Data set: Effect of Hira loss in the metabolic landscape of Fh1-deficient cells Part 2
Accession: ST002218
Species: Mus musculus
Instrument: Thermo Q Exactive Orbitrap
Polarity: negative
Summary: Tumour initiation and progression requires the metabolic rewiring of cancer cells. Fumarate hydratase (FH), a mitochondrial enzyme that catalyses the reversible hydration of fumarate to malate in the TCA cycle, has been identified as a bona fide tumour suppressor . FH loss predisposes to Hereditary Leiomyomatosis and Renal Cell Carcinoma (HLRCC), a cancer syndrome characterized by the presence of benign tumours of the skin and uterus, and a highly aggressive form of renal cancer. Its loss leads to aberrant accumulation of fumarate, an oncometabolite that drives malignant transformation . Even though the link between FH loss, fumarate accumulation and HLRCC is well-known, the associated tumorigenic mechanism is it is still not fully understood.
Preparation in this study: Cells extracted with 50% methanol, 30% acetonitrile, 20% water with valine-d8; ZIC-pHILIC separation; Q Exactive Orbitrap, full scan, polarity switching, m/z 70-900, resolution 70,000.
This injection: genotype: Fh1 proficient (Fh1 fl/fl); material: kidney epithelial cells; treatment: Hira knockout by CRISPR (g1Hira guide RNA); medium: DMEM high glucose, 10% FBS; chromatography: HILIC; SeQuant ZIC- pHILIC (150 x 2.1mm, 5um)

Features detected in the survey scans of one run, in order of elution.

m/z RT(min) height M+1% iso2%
173.046 1.60 1.5e5 - -
217.119 1.60 1.4e5 - -
136.071 1.60 1.3e5 - -
240.124 1.60 1.3e5 - -
185.046 1.60 1.3e5 - -
237.092 1.60 1.0e5 - -
187.109 1.60 9.9e4 - -
176.039 1.62 5.6e5 - -
165.019 1.62 4.1e5 - -
306.077 1.62 2.6e5 - -
117.056 1.62 2.0e5 - -
111.009 1.62 1.9e5 - -
242.104 1.62 1.8e5 - -
187.061 1.62 1.7e5 - -
208.065 1.62 1.4e5 - -
229.072 1.62 1.4e5 - -
372.126 1.62 1.3e5 - -
94.993 1.62 1.1e5 - -
180.067 1.62 8.3e4 - -
126.056 1.62 8.0e4 - -
96.970 1.64 8.1e5 - -
184.061 1.64 4.7e5 - -
308.058 1.64 1.9e5 - -
329.125 1.64 1.8e5 - -
183.153 1.64 1.4e5 - -
201.088 1.64 1.4e5 - -
283.008 1.64 1.2e5 - -
183.114 1.64 1.1e5 - -
194.082 1.64 9.9e4 - -
267.065 1.64 9.6e4 - -
353.188 1.64 7.9e4 - -
78.959 1.64 7.0e4 - -
522.202 1.64 7.0e4 - -
102.056 1.66 4.9e5 - -
187.007 1.66 3.2e5 - -
215.056 1.66 1.4e5 - -
143.035 1.66 1.0e5 - -
146.082 1.66 9.7e4 - -
90.971 1.66 9.0e4 - -
401.187 1.66 7.7e4 - -
121.051 1.66 6.6e4 - -
281.099 1.68 8.0e5 - -
456.236 1.68 1.2e5 - -
100.023 1.68 9.0e4 - -
298.030 1.68 8.4e4 - -
240.088 1.68 7.3e4 - -
244.130 1.68 6.6e4 - -
480.172 1.71 1.2e5 - -
300.028 1.71 8.1e4 - -
124.040 1.71 8.0e4 - -
114.056 1.71 7.3e4 - -
134.047 1.73 6.8e5 - -
159.066 1.73 1.8e5 - -
194.049 1.73 1.0e5 - -
183.149 1.73 9.0e4 - -
296.082 1.73 7.5e4 - -
105.961 1.75 2.3e5 - -
144.067 1.75 1.2e5 - -
79.956 1.75 6.6e4 - -
250.037 1.77 1.9e5 - -
98.025 1.79 6.2e5 - -
206.047 1.81 3.2e5 - -
137.036 1.81 1.2e5 - -
174.077 1.81 9.3e4 - -
135.971 1.81 7.2e4 - -
164.035 1.83 2.3e5 - -
170.102 1.83 1.9e5 - -
216.088 1.83 1.4e5 - -
355.098 1.83 1.3e5 - -
190.072 1.85 4.4e5 10 -
130.051 1.85 3.8e5 - -
78.919 1.85 1.0e5 - -
139.007 1.85 1.0e5 - -
286.013 1.85 1.0e5 - -
312.012 1.85 8.9e4 - -
95.980 1.85 7.0e4 - -
144.975 1.85 6.7e4 - -
118.051 1.87 3.1e5 - -
91.040 1.87 2.8e5 - -
146.046 1.87 1.4e5 - -
80.917 1.87 1.2e5 - -
272.019 1.87 1.2e5 - -
170.997 1.89 7.7e5 - -
154.037 1.89 1.6e5 - -
259.130 1.89 9.1e4 - -
290.030 1.89 8.1e4 - -
377.143 1.92 1.9e5 - -
102.020 1.92 7.2e4 - -
140.919 1.92 6.8e4 - -
160.062 1.94 4.0e5 - -
215.047 1.94 8.1e4 - -
101.064 1.94 6.9e4 - -
75.010 1.98 8.8e5 - -
141.924 1.98 1.0e5 - -
83.025 1.98 8.0e4 - -
162.960 1.98 6.9e4 - -
72.993 1.98 6.6e4 - -
172.958 2.00 7.7e4 - -
76.988 2.02 6.7e4 - -
217.083 2.04 1.1e5 - -
207.103 2.06 2.3e5 - -
73.030 2.08 8.4e5 - -
98.025 2.08 7.0e5 - -
219.103 2.08 1.9e5 - -
96.009 2.10 3.3e5 - -
179.056 2.10 1.4e5 - -
94.030 2.10 9.2e4 - -
444.199 2.10 8.3e4 - -
82.030 2.10 8.2e4 - -
142.917 2.10 7.7e4 - -
141.056 2.10 7.3e4 - -
172.992 2.10 6.7e4 - -
75.026 2.12 1.9e5 - -
244.171 2.12 1.3e5 - -
75.001 2.15 1.7e5 - -
180.067 2.15 8.5e4 - -
77.013 2.17 6.7e5 - -
75.015 2.17 2.6e5 - -
75.001 2.17 2.1e5 - -
219.186 2.17 1.3e5 - -
132.924 2.17 8.0e4 - -
164.072 2.17 6.8e4 - -
75.022 2.17 6.8e4 - -
103.999 2.19 5.9e5 - -
101.064 2.19 8.6e4 - -
121.066 2.19 7.2e4 - -
429.184 2.21 1.0e5 - -
75.019 2.21 7.5e4 - -
112.999 2.23 9.5e4 - -
873.607 2.23 6.9e4 - -
73.030 2.25 8.3e5 - -
98.025 2.25 7.6e5 - -
108.996 2.25 1.1e5 - -
250.174 2.25 7.2e4 - -
103.015 2.27 1.0e5 - -
105.038 2.27 9.3e4 - -
146.013 2.27 7.8e4 - -
149.044 2.27 7.3e4 - -
298.047 2.27 7.1e4 - -
102.064 2.29 6.0e5 - -
101.057 2.29 7.7e4 - -
98.949 2.31 1.6e5 - -
75.017 2.31 1.1e5 - -
87.020 2.31 6.9e4 - -
87.009 2.33 4.1e5 - -
75.012 2.33 2.3e5 - -
75.016 2.35 1.5e5 - -
75.011 2.38 4.7e5 - -
75.013 2.38 1.4e5 - -
330.172 2.38 1.2e5 - -
188.986 2.40 3.3e5 - -
94.038 2.40 2.1e5 - -
92.026 2.40 1.2e5 - -
75.027 2.40 9.9e4 - -
137.001 2.40 9.2e4 - -
279.233 2.40 8.9e4 - -
281.249 2.42 5.6e5 25 -
219.187 2.42 1.1e5 - -
109.030 2.42 8.1e4 - -
97.030 2.42 7.0e4 - -
163.077 2.42 6.9e4 - -
277.145 2.44 1.0e5 - -
235.155 2.44 7.2e4 - -
241.145 2.46 3.5e5 16 -
444.200 2.46 9.0e4 - -
76.970 2.46 6.9e4 - -
101.064 2.46 6.7e4 - -
169.123 2.48 1.1e5 - -
461.161 2.48 7.3e4 - -
285.135 2.50 8.1e5 17 -
806.556 2.50 8.6e4 - -
149.061 2.50 8.4e4 - -
832.609 2.50 7.9e4 68 -
305.176 2.50 7.6e4 - -
167.035 2.50 6.9e4 - -
307.167 2.52 2.6e5 - -
723.519 2.52 1.3e5 - -
726.546 2.52 1.2e5 - -
239.112 2.52 1.2e5 - -
752.561 2.52 1.2e5 65 -
772.531 2.52 7.7e4 69 -
170.028 2.52 6.7e4 - -
846.589 2.55 6.5e5 48 -
100.986 2.55 3.2e5 - -
116.929 2.55 2.5e5 - -
778.561 2.55 2.3e5 - -
750.546 2.55 2.2e5 56 -
764.510 2.55 2.0e5 - -
235.122 2.55 1.9e5 - -
742.540 2.55 1.7e5 52 -
219.164 2.55 1.3e5 - -
83.025 2.55 1.2e5 - -
740.525 2.55 1.1e5 49 -
868.574 2.55 1.0e5 55 -
830.593 2.55 1.0e5 56 -
275.093 2.55 9.8e4 - -
221.155 2.55 9.6e4 - -
698.559 2.55 9.4e4 - -
774.545 2.55 8.8e4 - -
834.529 2.55 8.1e4 - -
108.022 2.55 8.0e4 - -
166.047 2.55 6.7e4 - -
744.555 2.55 6.7e4 - -
790.524 2.57 3.4e5 47 -
748.530 2.57 3.0e5 - -
262.145 2.57 1.5e5 - -
761.548 2.57 1.5e5 44 -
842.556 2.57 1.4e5 58 -
786.530 2.57 1.2e5 37 -
688.493 2.57 9.3e4 - -
261.113 2.57 9.1e4 - -
473.283 2.57 7.7e4 - -
728.560 2.57 7.2e4 - -
616.472 2.57 6.7e4 - -
818.557 2.59 8.4e5 45 -
238.109 2.59 8.3e5 - -
821.576 2.59 7.7e5 28 8
381.204 2.59 4.5e5 18 -
135.971 2.59 4.2e5 - -
386.183 2.59 3.9e5 - -
722.514 2.59 2.9e5 - -
885.552 2.59 2.7e5 48 -
844.572 2.59 2.6e5 53 -
724.530 2.59 2.2e5 43 -
325.156 2.59 1.9e5 - -
194.119 2.59 1.7e5 - -
849.607 2.59 1.6e5 - -
747.518 2.59 1.5e5 - -
328.156 2.59 1.5e5 - -
716.525 2.59 1.5e5 45 -
714.510 2.59 1.4e5 39 -
768.556 2.59 1.2e5 52 -
870.588 2.59 1.2e5 74 -
738.510 2.59 1.1e5 - -
155.091 2.59 9.9e4 - -
211.061 2.59 9.6e4 - -
859.536 2.59 9.6e4 58 -
812.545 2.59 9.5e4 - -
835.536 2.59 8.4e4 - -
836.545 2.59 8.3e4 - -
828.577 2.59 8.2e4 - -
80.012 2.59 8.1e4 - -
325.185 2.59 7.9e4 - -
698.514 2.59 7.6e4 - -
673.481 2.59 7.5e4 - -
720.498 2.59 7.1e4 - -
645.451 2.59 7.0e4 - -
833.521 2.59 6.7e4 - -
817.545 2.59 6.7e4 - -
763.562 2.61 8.5e5 44 14
500.279 2.61 6.4e5 - -
582.342 2.61 5.6e5 28 -
115.040 2.61 5.3e5 - -
436.284 2.61 5.1e5 - -
480.310 2.61 4.9e5 - -
114.936 2.61 4.7e5 - -
788.548 2.61 2.4e5 60 -
760.515 2.61 2.4e5 - -
252.135 2.61 2.3e5 - -
502.295 2.61 2.2e5 - -
265.148 2.61 2.1e5 - -
116.935 2.61 2.0e5 - -
807.597 2.61 2.0e5 33 -
105.936 2.61 1.9e5 - -
804.578 2.61 1.9e5 46 -
219.114 2.61 1.8e5 - -
269.103 2.61 1.8e5 - -
887.566 2.61 1.7e5 72 -
526.295 2.61 1.5e5 - -
585.362 2.61 1.4e5 - -
767.542 2.61 1.2e5 - -
137.024 2.61 1.2e5 - -
238.122 2.61 1.2e5 - -
776.550 2.61 1.1e5 - -
765.515 2.61 9.9e4 - -
700.530 2.61 9.2e4 - -
254.104 2.61 8.4e4 - -
311.169 2.61 8.1e4 - -
854.594 2.61 6.8e4 - -
167.071 2.61 6.6e4 - -
554.311 2.63 6.1e5 - -
117.019 2.63 5.5e5 - -
227.093 2.63 4.1e5 - -
619.290 2.63 3.4e5 - -
438.300 2.63 3.4e5 - -
260.129 2.63 2.8e5 - -
479.298 2.63 1.4e5 - -
474.262 2.63 1.1e5 - -
109.041 2.63 1.1e5 - -
107.934 2.63 1.1e5 - -
199.098 2.63 1.1e5 - -
225.077 2.63 1.0e5 - -
99.020 2.63 8.3e4 - -
167.054 2.63 7.7e4 - -
131.071 2.65 5.4e5 - -
223.109 2.65 5.0e5 - -
397.199 2.65 4.8e5 - -
143.071 2.65 4.3e5 - -
224.093 2.65 4.3e5 - -
110.025 2.65 4.1e5 - -
116.080 2.65 4.0e5 - -
152.072 2.65 3.7e5 - -
114.020 2.65 3.6e5 - -
181.070 2.65 3.3e5 - -
524.300 2.65 3.2e5 - -
522.284 2.65 3.1e5 - -
116.043 2.65 2.7e5 - -
193.050 2.65 2.6e5 - -
185.118 2.65 2.4e5 - -
185.046 2.65 2.4e5 - -
88.049 2.65 1.5e5 - -
158.082 2.65 1.5e5 - -
284.268 2.65 1.3e5 - -
173.046 2.65 1.3e5 - -
159.103 2.65 1.1e5 - -
227.129 2.65 1.1e5 - -
199.061 2.65 1.1e5 - -
241.072 2.65 9.7e4 - -
126.056 2.65 7.7e4 - -
173.118 2.65 7.0e4 - -
153.072 2.67 9.0e5 - -
121.041 2.67 7.4e5 - -
98.025 2.67 7.1e5 - -
156.067 2.67 4.7e5 - -
142.051 2.67 4.5e5 - -
170.083 2.67 3.7e5 - -
143.035 2.67 3.5e5 - -
378.242 2.67 3.3e5 - -
99.009 2.67 2.9e5 - -
113.061 2.67 2.2e5 - -
281.060 2.67 2.2e5 - -
123.902 2.67 2.0e5 - -
180.034 2.67 2.0e5 - -
113.025 2.67 2.0e5 - -
78.919 2.67 1.9e5 - -
173.082 2.67 9.5e4 - -
107.036 2.67 6.6e4 - -
112.052 2.69 5.3e5 - -
137.036 2.69 2.1e5 - -
106.041 2.69 1.3e5 - -
99.082 2.69 7.6e4 - -
150.056 2.71 5.2e5 - -
345.127 2.71 3.1e5 - -
138.056 2.71 1.3e5 - -
588.279 2.71 7.7e4 - -
201.088 2.73 2.5e5 - -
254.698 2.73 2.1e5 - -
406.199 2.73 1.9e5 - -
379.155 2.73 1.4e5 - -
372.126 2.73 1.2e5 - -
162.023 2.73 7.1e4 - -
103.040 2.76 2.4e5 - -
219.167 2.76 9.9e4 - -
221.093 2.76 6.6e4 - -
73.030 2.78 8.1e5 - -
136.991 2.78 1.2e5 - -
426.287 2.78 9.5e4 - -
159.030 2.80 1.1e5 - -
411.158 2.80 1.0e5 - -
204.067 2.82 1.8e5 - -
255.089 2.84 1.2e5 - -
187.061 2.86 1.5e5 - -
444.199 2.88 7.9e4 - -
252.088 2.92 9.8e4 - -
254.080 2.95 9.0e4 - -
223.119 2.97 1.2e5 - -
451.174 2.97 1.1e5 - -
281.099 2.99 8.4e5 9 -
75.009 2.99 7.6e5 - -
179.035 2.99 5.8e5 10 -
111.020 2.99 5.1e5 - -
456.236 2.99 4.5e5 20 -
429.192 2.99 3.5e5 20 -
240.085 2.99 3.4e5 12 -
459.197 2.99 1.6e5 - -
316.080 2.99 9.0e4 - -
392.070 2.99 9.0e4 - -
640.280 2.99 8.9e4 - -
442.230 2.99 6.8e4 - -
85.030 3.01 5.9e5 - -
402.194 3.01 4.6e5 22 -
132.013 3.01 3.0e5 - -
300.028 3.01 2.3e5 - -
298.030 3.01 2.1e5 - -
107.050 3.01 1.9e5 - -
146.082 3.01 1.6e5 - -
262.067 3.03 9.6e4 - -
73.030 3.05 8.2e5 - -
98.025 3.05 6.4e5 - -
277.018 3.05 1.9e5 - -
347.146 3.05 1.7e5 - -
88.040 3.07 2.5e5 - -
117.019 3.11 4.9e5 - -
144.030 3.11 2.2e5 - -
110.976 3.13 1.6e5 - -
180.034 3.13 1.3e5 - -
290.030 3.13 8.0e4 - -
249.063 3.13 7.0e4 - -
210.081 3.13 6.6e4 - -
180.042 3.16 9.0e4 - -
